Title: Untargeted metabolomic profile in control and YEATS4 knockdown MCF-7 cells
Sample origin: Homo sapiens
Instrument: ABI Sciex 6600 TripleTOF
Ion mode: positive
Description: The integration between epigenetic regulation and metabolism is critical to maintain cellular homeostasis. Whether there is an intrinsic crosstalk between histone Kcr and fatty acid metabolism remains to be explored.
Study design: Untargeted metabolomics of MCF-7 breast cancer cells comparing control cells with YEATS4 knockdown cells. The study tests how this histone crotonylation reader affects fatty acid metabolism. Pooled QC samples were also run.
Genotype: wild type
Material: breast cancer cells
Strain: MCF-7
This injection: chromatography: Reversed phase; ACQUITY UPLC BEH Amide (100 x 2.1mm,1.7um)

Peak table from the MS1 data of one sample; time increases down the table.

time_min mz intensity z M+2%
6.98 567.085 1.5e4 - -
6.98 589.068 1.4e4 - -
6.98 287.098 1.2e4 - -
6.98 158.050 9.9e3 - -
6.98 420.180 9.6e3 1 -
6.98 729.077 8.5e3 1 -
6.98 535.246 5.1e3 - -
6.98 809.046 4.5e3 - -
6.98 857.971 3.7e3 - -
6.98 427.009 3.4e3 - -
6.98 913.121 3.1e3 - -
6.98 241.090 3.1e3 - -
6.98 546.226 3.1e3 - -
6.98 858.223 3.0e3 - -
6.98 227.075 2.6e3 - -
6.98 292.993 1.8e3 - -
6.98 826.072 1.7e3 - -
6.98 274.983 1.5e3 - -
6.98 914.166 1.5e3 - -
6.98 890.150 1.5e3 - -
6.99 310.100 1.1e4 - -
6.99 345.084 1.1e4 - -
6.99 605.037 4.0e3 - -
6.99 244.145 2.3e3 - -
6.99 611.052 1.5e3 - -
7.00 479.265 1.6e4 1 44
7.00 515.220 5.0e3 - -
7.00 303.598 4.7e3 - -
7.00 459.190 3.4e3 - -
7.00 961.525 3.0e3 1 21
7.00 507.302 2.9e3 2 -
7.00 631.816 2.0e3 2 -
7.00 559.248 1.6e3 - -
7.00 457.211 1.5e3 - -
7.02 138.059 3.9e3 - -
7.02 144.070 3.4e3 - -
7.02 591.147 2.3e3 - -
7.03 508.192 8.2e3 1 -
7.03 186.083 6.9e3 1 -
7.03 342.179 3.4e3 - -
7.04 339.110 5.3e3 - -
7.04 661.864 4.9e3 2 -
7.04 238.047 4.1e3 - -
7.04 881.816 3.9e3 3 -
7.04 661.613 3.6e3 2 -
7.05 170.098 1.5e4 - -
7.05 590.144 8.8e3 - -
7.05 564.322 7.5e3 2 -
7.05 416.231 6.1e3 1 -
7.05 589.307 6.0e3 - -
7.05 313.076 4.4e3 - -
7.05 1127.646 4.1e3 1 20
7.05 83.062 3.7e3 - -
7.05 606.117 2.2e3 - -
7.05 137.050 2.1e3 - -
7.07 275.182 3.7e3 - -
7.07 647.387 3.5e3 - -
7.07 361.092 3.2e3 - -
7.07 575.316 2.2e3 1 -
7.08 343.248 1.2e4 1 -
7.08 818.418 9.2e3 2 -
7.08 757.121 4.7e3 1 -
7.08 264.112 2.9e3 - -
7.08 95.063 2.1e3 - -
7.08 278.154 1.8e3 - -
7.08 545.325 1.7e3 - -
7.08 1184.578 1.6e3 - -
7.08 545.944 1.6e3 - -
7.09 1187.116 1.1e4 2 -
7.09 1198.105 7.5e3 2 -
7.09 1195.627 3.1e3 2 -
7.09 400.246 3.0e3 - -
7.09 791.742 2.8e3 3 -
7.09 93.047 2.8e3 - -
7.09 1103.395 2.6e3 2 -
7.09 401.230 2.5e3 - -
7.09 261.040 2.5e3 - -
7.09 1103.647 2.5e3 - -
7.09 358.135 2.1e3 - -
7.09 244.175 1.9e3 - -
7.09 1104.151 1.6e3 - -
7.09 599.814 1.6e3 - -
7.10 330.086 1.3e4 1 -
7.10 134.031 1.2e4 1 -
7.10 245.066 1.1e4 - -
7.10 306.087 9.5e3 1 -
7.10 324.058 6.2e3 - -
7.10 175.125 5.2e3 - -
7.10 928.569 2.3e3 2 -
7.10 1005.511 2.3e3 3 -
7.10 328.070 2.2e3 - -
7.10 387.214 1.8e3 - -
7.10 280.106 1.6e3 - -
7.12 586.260 1.0e4 1 -
7.12 302.075 9.4e3 1 -
7.12 1189.703 6.4e3 2 -
7.12 793.470 6.2e3 3 -
7.12 378.072 3.8e3 - -
7.12 800.799 3.8e3 3 -
7.12 420.179 3.0e3 - -
